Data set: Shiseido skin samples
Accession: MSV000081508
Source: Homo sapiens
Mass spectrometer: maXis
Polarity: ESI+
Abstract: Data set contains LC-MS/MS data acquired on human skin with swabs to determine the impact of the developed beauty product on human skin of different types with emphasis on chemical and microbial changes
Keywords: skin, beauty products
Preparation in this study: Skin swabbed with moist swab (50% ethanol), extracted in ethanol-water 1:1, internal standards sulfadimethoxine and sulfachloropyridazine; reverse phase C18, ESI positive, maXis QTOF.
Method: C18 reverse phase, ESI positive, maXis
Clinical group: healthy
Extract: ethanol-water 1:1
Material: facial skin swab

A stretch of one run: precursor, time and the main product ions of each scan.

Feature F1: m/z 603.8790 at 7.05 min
strong (>30%): 255.231
medium (5-30%): 89.061 147.105 256.233 311.296 333.198 339.251 601.422
weak (<5%): 103.075 117.094 203.096 233.066 304.107 312.298 315.215 377.212 381.269 427.334 513.289 567.294 590.688 601.491

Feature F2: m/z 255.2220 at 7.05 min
strong (>30%): 198.112 236.947
medium (5-30%): 152.906

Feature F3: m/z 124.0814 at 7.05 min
strong (>30%): 124.036 124.088

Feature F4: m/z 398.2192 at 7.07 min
strong (>30%): 149.023 240.102
medium (5-30%): 150.025 224.075 233.115 239.111 241.106 252.066 253.081 266.080 267.086 268.098 296.128 297.142 369.194 396.370
weak (<5%): 85.098 120.080 138.093 167.032 177.046 193.187 196.073 222.094 226.111 252.099 269.103 271.936 283.263 296.288 309.278 314.142 353.172 354.165 354.905 370.200

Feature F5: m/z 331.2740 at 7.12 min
strong (>30%): 239.236 313.276
medium (5-30%): 99.112 123.114 127.116 137.132 151.148 185.144 213.102 221.878 227.031 239.001 239.208 239.279 240.242 257.234 275.252 281.181 293.182 311.185 312.193 314.269 315.174 317.290 322.240 329.192 329.290
weak (<5%): 196.092 236.093 238.172 245.810 293.359 312.324 312.375 314.308 315.311

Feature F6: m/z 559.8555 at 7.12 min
strong (>30%): 255.232
medium (5-30%): 118.094 133.103 147.041 227.129 240.114 255.267 256.237 257.012 269.062 289.155 303.139 312.299 313.197 325.165 331.215 353.034 379.227 402.212 425.138 485.327 489.737 495.214 509.253 512.307 552.769 555.621 556.833 557.301 557.364 557.892 558.302

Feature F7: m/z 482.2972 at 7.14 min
strong (>30%): 255.233
medium (5-30%): 87.045 89.058 117.089 127.144 133.089 161.114 165.126 177.112 191.125 198.098 209.076 211.215 217.034 221.137 227.126 255.293 256.232 256.968 276.159 277.144 297.179 298.146 304.113 329.194 331.213 333.180 373.209 384.235 396.131 421.234 423.135 427.265 463.252 472.332 476.129

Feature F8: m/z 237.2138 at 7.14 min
strong (>30%): 97.102 123.105 163.149 166.163 189.976 231.084

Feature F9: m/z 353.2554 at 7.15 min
strong (>30%): 137.055 162.970 177.006 183.115 258.073 313.167 328.154 329.166 329.201 330.182 332.162 334.205 351.254
medium (5-30%): 189.004 215.039 229.055 240.257 286.774 293.278 295.117 299.270 311.133 311.179 316.267 331.296

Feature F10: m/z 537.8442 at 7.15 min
strong (>30%): 255.232 457.351
medium (5-30%): 93.070 183.074 193.123 211.204 257.248 281.239 334.382 352.146 354.875 372.209 381.255 389.852 421.833 429.039 457.424 458.354 487.797 499.247 513.222 515.990 535.331 535.393
weak (<5%): 133.081 199.098 249.143 249.180 380.843 430.764 435.363 454.966 523.419 534.356

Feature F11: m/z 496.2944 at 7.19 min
strong (>30%): 255.229
medium (5-30%): 113.095 183.061 217.199 251.115 256.237 261.151 265.109 281.132 281.207 295.184 299.206 321.117 357.197 369.113 375.206 414.321 464.255 479.396 479.424 480.776 493.311 493.345 494.320 494.458
weak (<5%): 158.966 421.246 481.391 491.340

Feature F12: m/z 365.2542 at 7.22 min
strong (>30%): 117.090 151.096 159.007 175.037 241.051 299.189 333.189 345.193
medium (5-30%): 145.022

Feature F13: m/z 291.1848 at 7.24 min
strong (>30%): 161.058 179.072
medium (5-30%): 106.038 162.030 219.087 262.920
weak (<5%): 171.134

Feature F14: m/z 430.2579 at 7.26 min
strong (>30%): 83.049 107.082 111.042 133.061 253.212 255.224 257.239 395.253 411.357 413.206 413.237 414.334 427.782 428.254 428.304
medium (5-30%): 108.092 137.127 171.113 211.207 212.205 241.091 256.244 324.065 339.218 347.181 398.215 401.390

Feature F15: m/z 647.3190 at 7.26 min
strong (>30%): 527.389
medium (5-30%): 133.083 175.082 177.163 202.163 239.106 243.125 247.130 251.054 253.076 273.189 283.173 289.236 307.265 309.085 311.295 312.287 316.215 319.226 321.124 367.267 375.291 395.299 409.338 491.155 495.250 515.948 523.278 528.394 567.386 567.442 568.400 614.192 629.439 630.920 644.003

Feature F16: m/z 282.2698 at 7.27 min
strong (>30%): 107.093 114.086 184.937 193.068 199.120 215.031

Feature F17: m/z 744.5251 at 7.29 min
strong (>30%): 255.231
medium (5-30%): 103.076 256.235 384.193 385.194
weak (<5%): 133.082 147.101 177.111 257.235 299.255 403.206 727.528

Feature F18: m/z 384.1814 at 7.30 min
strong (>30%): 107.063 181.079 183.079 191.045 203.021 203.092 219.031 233.065 272.071 290.085 336.134 337.164 339.703 345.190 355.205 360.178 365.144 365.216
medium (5-30%): 135.030 193.013 207.049

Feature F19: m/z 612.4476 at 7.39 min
strong (>30%): 255.232
medium (5-30%): 256.234
weak (<5%): 103.074 147.104 257.234 311.296 387.312 595.444

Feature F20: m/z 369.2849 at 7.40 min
strong (>30%): 367.280
medium (5-30%): 155.109 163.167 239.229 265.245 268.261 303.862 325.201 326.992 331.222

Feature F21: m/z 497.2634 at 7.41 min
strong (>30%): 135.003 253.063 317.186 441.209 442.221 495.347
medium (5-30%): 127.076 211.094 243.796 267.088 276.154 309.278 313.296 326.009 394.130 400.215 402.666 402.946 420.235 447.313 455.148 456.271 479.405 490.211 494.429 494.963 495.136 495.402

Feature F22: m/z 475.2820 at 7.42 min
strong (>30%): 251.047 307.106 363.170 419.233
medium (5-30%): 125.096 156.995 167.809 181.083 253.064 309.120 309.260 325.790 360.221 364.172 364.853 420.236 421.242 437.251 473.278
weak (<5%): 121.011 191.140 223.066 257.140 261.077 269.853 308.107 311.194 363.209 381.183 395.212 398.017 402.867 405.268 424.350 439.234 473.401

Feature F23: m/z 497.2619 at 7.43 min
strong (>30%): 165.086 167.106 189.127 213.226 239.092 239.120 271.165 280.990 301.275 304.163 309.134 313.164 338.212 363.169 365.180 372.253 409.766 422.170 431.275 441.209 442.220 451.112 476.280 477.329 479.394 481.353 483.211 495.328
medium (5-30%): 309.204 476.318 479.366

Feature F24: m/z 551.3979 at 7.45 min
strong (>30%): 255.231
medium (5-30%): 103.074 256.237 299.255 311.289
weak (<5%): 133.063 133.088 133.969 147.096 192.137 207.103 227.060 248.127 253.159 264.080 271.263 278.835 313.296 327.996 344.847 375.993 379.226 382.757 385.085 409.275 426.824 439.217 449.240 490.251 491.188 496.237 521.337 527.987 529.988 537.285 549.376

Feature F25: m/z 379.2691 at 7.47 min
strong (>30%): 90.056 127.108 178.124 199.064 307.183 314.833 316.131 336.698 337.168 337.212 338.155 338.212 360.195
medium (5-30%): 377.394

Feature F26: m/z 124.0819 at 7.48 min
strong (>30%): 124.085
weak (<5%): 89.954

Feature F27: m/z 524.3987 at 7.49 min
strong (>30%): 255.231
medium (5-30%): 256.233
weak (<5%): 85.099 103.072 107.878 133.080 147.100 147.119 191.129 193.129 196.085 255.711 257.236 287.338 299.062 300.258 312.297 329.000 355.280 385.960 489.292 498.477 507.385 507.501 508.011 521.288

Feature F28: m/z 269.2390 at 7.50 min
strong (>30%): 139.111 213.184 233.223 251.235
medium (5-30%): 81.070 99.107 109.100 111.075 125.128 135.118 143.101 163.143 166.167 181.155 196.092 214.187 227.206 234.238 241.107 242.869 252.236

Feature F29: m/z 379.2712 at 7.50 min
strong (>30%): 95.084 111.040 214.171 262.095 307.799 362.303
medium (5-30%): 134.911

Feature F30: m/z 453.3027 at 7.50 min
strong (>30%): 135.053 165.190 211.012 225.976 333.171 437.299 451.298
medium (5-30%): 447.469

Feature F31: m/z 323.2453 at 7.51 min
strong (>30%): 209.117 222.910 320.967
medium (5-30%): 293.167

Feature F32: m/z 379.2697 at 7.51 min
strong (>30%): 135.116 147.122 167.959 187.145 216.119 303.190 306.846 313.207 361.224 363.240 377.181 377.299 377.322
medium (5-30%): 174.118 363.427

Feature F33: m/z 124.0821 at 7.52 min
strong (>30%): 81.085

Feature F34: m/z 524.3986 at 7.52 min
strong (>30%): 113.060 123.114 189.064 231.145 235.083 255.232 261.134 271.281 349.180 377.259 430.945 469.203 481.059 522.351
medium (5-30%): 147.115 207.138 211.093 245.062 261.178 278.329 278.729 291.154 311.289 331.973 352.761 394.831 395.066 433.245 435.260 463.961 491.280 499.384 505.417 506.219 521.284 521.382

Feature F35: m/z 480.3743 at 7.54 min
strong (>30%): 255.230
medium (5-30%): 103.073 256.235
weak (<5%): 111.114 235.154 253.042 255.172 282.182 295.060 295.179 302.987 331.192 388.304 409.307 413.273 429.282 437.233 439.256 461.232 463.357 465.222 466.770 477.327

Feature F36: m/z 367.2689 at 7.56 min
strong (>30%): 117.969 173.151 289.279 324.161 326.160 365.268
medium (5-30%): 175.091 350.225 361.655

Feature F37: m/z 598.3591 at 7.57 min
strong (>30%): 89.053 151.096 281.077 311.292 312.299 313.309 393.232 401.297 511.809 595.381
medium (5-30%): 99.044 123.077 131.070 133.085 166.111 177.113 189.110 207.111 239.064 239.145 249.148 301.179 301.874 310.779 327.208 375.199 394.171 437.340 479.347 505.427 505.662 510.328 560.811 595.861 596.501

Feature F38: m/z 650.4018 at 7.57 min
strong (>30%): 133.084 134.078 181.088 199.098 199.123 311.287 338.718 368.282 639.884 647.952 648.446
medium (5-30%): 107.965 117.092 117.107 241.120 281.099 283.259 288.152 299.202 338.159 355.013 359.253 361.082 375.189 421.233 431.275 466.277 507.272 509.283 515.254 547.022 590.745 592.089 629.435 647.479 647.775

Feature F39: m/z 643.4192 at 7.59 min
strong (>30%): 89.065 93.071 157.081 171.111 229.082 239.190 277.152 285.179 293.812 294.956 311.293 319.266 346.208 411.397 413.340 451.225 485.802 492.216 515.254 540.765 573.393 576.095 576.372 576.810 594.833 605.396 625.006 640.471 641.406 641.842

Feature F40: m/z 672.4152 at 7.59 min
strong (>30%): 107.068 147.097 177.123 221.140 237.164 239.148 252.185 269.192 274.891 277.211 285.168 286.022 295.107 326.284 326.326 327.195 342.301 344.136 351.220 363.185 395.168 431.142 525.293 595.305 606.886 620.407 622.182 636.641 648.877 653.518 669.403 669.470 669.633 669.950 670.420 670.455
